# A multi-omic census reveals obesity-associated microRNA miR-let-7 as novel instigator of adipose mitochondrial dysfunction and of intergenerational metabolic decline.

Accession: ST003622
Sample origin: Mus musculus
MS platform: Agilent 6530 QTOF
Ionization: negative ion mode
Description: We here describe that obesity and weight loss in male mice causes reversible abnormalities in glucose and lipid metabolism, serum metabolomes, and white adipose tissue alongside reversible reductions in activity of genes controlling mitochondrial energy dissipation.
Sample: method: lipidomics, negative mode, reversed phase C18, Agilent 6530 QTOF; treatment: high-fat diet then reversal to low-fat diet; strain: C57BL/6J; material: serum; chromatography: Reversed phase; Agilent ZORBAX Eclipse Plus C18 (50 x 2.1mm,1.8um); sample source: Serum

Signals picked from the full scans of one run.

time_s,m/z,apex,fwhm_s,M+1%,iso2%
778,179.060,1.3e3,11,-,-
778,527.993,1.1e3,25,-,-
778,792.855,1.1e3,4,-,-
778,195.079,1.1e3,5,-,-
779,642.999,1.6e3,2,-,-
779,464.133,1.5e3,11,-,-
779,381.159,1.1e3,5,-,-
779,374.998,1.4e3,14,-,-
779,881.034,1.2e3,7,-,-
779,359.184,1.2e3,14,-,-
779,233.030,1.7e3,30,-,-
779,303.001,1.4e3,19,-,-
780,301.007,1.4e3,11,-,-
780,219.010,1.1e3,3,-,-
781,465.014,1.5e3,64,-,-
781,814.994,1.3e3,33,-,-
781,202.030,1.2e3,5,-,-
781,611.001,2.5e3,18,27,-
782,695.014,1.5e3,7,-,-
782,274.964,1.2e3,11,-,-
782,449.017,1.4e3,27,-,-
782,181.068,1.3e3,11,-,-
782,896.994,1.2e3,115,-,-
783,487.304,1.7e3,139,-,-
783,520.907,1.4e3,5,-,-
783,382.133,1.4e3,18,-,-
783,611.005,2.2e3,7,-,-
784,724.996,1.5e3,42,-,-
784,445.990,1.5e3,18,-,-
784,568.992,1.4e3,10,-,-
784,225.024,2.2e3,6,-,-
784,776.610,1.2e3,7,-,-
784,261.134,1.2e3,16,-,-
784,363.983,1.2e3,14,-,-
784,195.077,1.2e3,4,-,-
784,169.059,1.2e3,12,-,-
785,341.111,1.8e3,6,-,-
785,226.978,1.6e3,8,-,-
785,547.016,1.3e3,24,-,-
785,486.992,1.2e3,27,-,-
785,421.154,1.1e3,10,-,-
785,233.032,1.3e3,5,-,-
786,384.935,2.6e3,4,-,-
786,928.831,2.2e3,3,-,-
786,1064.807,1.9e3,2,-,-
786,1037.016,2.7e3,74,-,-
786,1079.983,2.4e3,58,44,-
786,1119.025,1.3e3,33,-,-
787,469.204,2.8e3,8,-,-
787,198.040,1.4e3,9,-,-
787,253.031,2.0e3,30,-,-
787,422.128,1.7e3,10,-,-
787,142.115,1.4e3,4,-,-
787,463.180,1.2e3,5,-,-
788,447.013,2.9e3,4,-,-
788,472.003,2.3e3,6,-,-
788,308.000,2.0e3,107,-,-
788,663.037,1.9e3,23,-,-
788,382.132,1.3e3,17,-,-
788,353.206,1.3e3,20,-,-
788,711.017,1.2e3,15,-,-
789,895.013,1.4e3,40,-,-
789,384.174,1.3e3,12,-,-
789,385.000,1.3e3,16,-,-
789,327.112,1.1e3,14,-,-
790,421.151,1.2e3,3,-,-
790,400.148,1.1e3,6,-,-
790,551.209,2.4e3,3,-,-
790,520.966,2.3e3,16,-,-
790,610.996,2.3e3,3,-,-
790,487.302,1.6e3,5,-,-
790,269.241,1.2e3,7,-,-
790,117.052,1.2e3,3,-,-
790,376.098,1.1e3,7,-,-
791,636.013,1.9e3,59,-,-
791,325.184,1.5e3,19,-,-
791,1079.010,1.1e3,19,-,-
791,225.024,2.3e3,39,-,-
791,311.166,1.6e3,29,-,-
791,179.056,1.5e3,4,-,-
791,198.043,1.3e3,5,-,-
791,373.201,1.3e3,18,-,-
791,337.231,1.3e3,18,-,-
791,289.024,1.2e3,3,-,-
792,155.000,3.0e3,65,-,-
792,389.290,1.8e3,100,-,-
792,341.109,1.7e3,13,-,-
792,217.122,1.6e3,5,-,-
792,139.008,1.6e3,25,-,-
792,445.989,1.4e3,15,-,-
792,527.992,1.3e3,49,-,-
792,283.031,3.1e3,21,-,-
792,155.028,1.5e3,3,-,-
792,410.313,1.3e3,21,-,-
792,227.202,1.2e3,15,-,-
793,359.186,1.3e3,9,-,-
793,146.971,1.3e3,8,-,-
793,422.992,1.3e3,44,-,-
794,930.986,1.4e3,121,-,-
794,928.836,1.3e3,42,-,-
795,472.006,2.5e3,52,-,-
795,100.998,2.3e3,8,-,-
795,531.011,1.4e3,23,-,-
795,568.990,1.3e3,6,-,-
795,170.007,1.1e3,31,-,-
795,687.002,1.8e3,54,-,-
795,174.002,1.5e3,56,-,-
795,203.101,1.3e3,21,-,-
795,221.002,1.3e3,7,-,-
795,560.991,1.2e3,25,-,-
796,611.004,2.6e3,9,-,-
796,209.004,1.8e3,49,-,-
797,226.980,1.9e3,66,-,-
797,301.005,1.5e3,6,-,-
797,238.996,1.4e3,4,-,-
797,808.974,1.1e3,11,-,-
797,212.099,1.5e3,24,-,-
797,799.032,1.3e3,36,-,-
797,151.001,1.1e3,6,-,-
798,650.993,1.5e3,20,-,-
798,301.010,1.3e3,10,-,-
798,139.006,1.2e3,6,-,-
798,195.087,1.2e3,4,-,-
798,1094.993,1.1e3,12,-,-
798,102.933,1.1e3,7,-,-
798,551.208,2.3e3,3,-,-
798,146.969,1.7e3,40,-,-
799,528.999,2.3e3,7,-,-
799,197.962,1.6e3,99,-,-
799,400.143,1.3e3,5,-,-
799,363.987,1.2e3,11,-,-
799,1003.028,1.1e3,29,-,-
799,739.013,1.1e3,19,-,-
800,814.993,1.4e3,18,-,-
800,286.185,1.2e3,14,-,-
800,851.002,1.1e3,12,-,-
800,520.907,1.7e3,2,-,-
801,341.108,2.0e3,13,-,-
801,253.033,1.8e3,3,-,-
801,538.023,1.1e3,17,-,-
801,381.158,1.1e3,4,-,-
801,695.009,1.7e3,9,-,-
801,609.995,1.4e3,40,-,-
802,483.133,1.1e3,31,-,-
803,271.085,2.0e3,58,-,-
803,777.009,1.3e3,3,-,-
803,384.934,1.3e3,30,-,-
803,303.002,1.2e3,37,-,-
803,301.005,1.2e3,6,-,-
803,363.244,1.2e3,7,-,-
804,225.021,1.9e3,4,-,-
804,261.134,1.2e3,22,-,-
804,311.166,1.6e3,3,-,-
804,775.009,1.6e3,67,-,-
804,650.995,1.5e3,22,-,-
804,169.060,1.2e3,10,-,-
805,155.029,1.8e3,19,-,-
805,523.329,1.3e3,64,-,-
805,827.020,1.2e3,46,-,-
805,363.250,1.1e3,59,-,-
805,203.033,1.4e3,7,-,-
805,1021.004,1.2e3,20,-,-
806,605.000,2.0e3,41,-,-
806,238.999,1.5e3,7,-,-
806,531.008,1.3e3,5,-,-
806,363.137,1.2e3,18,-,-
806,117.053,1.1e3,18,-,-
806,551.216,2.6e3,4,-,-
806,365.025,2.5e3,5,-,-
806,225.996,2.1e3,67,-,-
806,374.995,1.3e3,17,-,-
806,353.211,1.1e3,11,-,-
806,1080.986,1.1e3,8,-,-
807,745.033,1.7e3,50,-,-
807,241.094,1.5e3,22,-,-
807,449.020,1.3e3,16,-,-
807,991.004,1.1e3,4,-,-
807,732.994,1.6e3,158,-,-
807,978.998,1.3e3,45,-,-
807,198.043,1.2e3,10,-,-
808,358.995,2.1e3,24,-,-
808,282.251,1.5e3,42,-,-
808,161.044,1.4e3,11,-,-
808,1012.989,1.4e3,93,-,-
808,289.021,1.3e3,6,-,-
808,155.080,1.2e3,6,-,-
808,401.126,1.1e3,28,-,-
808,469.202,3.0e3,4,-,-
808,203.102,1.4e3,25,-,-
808,486.989,1.3e3,20,-,-
808,337.231,1.3e3,17,-,-
808,170.010,1.1e3,7,-,-
808,415.305,1.1e3,11,-,-
809,522.999,2.0e3,119,-,-
809,322.990,1.1e3,10,-,-
810,203.031,1.8e3,21,-,-
810,384.179,1.2e3,5,-,-
810,529.001,2.6e3,3,-,-
810,881.034,1.4e3,47,-,-
810,695.017,1.4e3,8,-,-
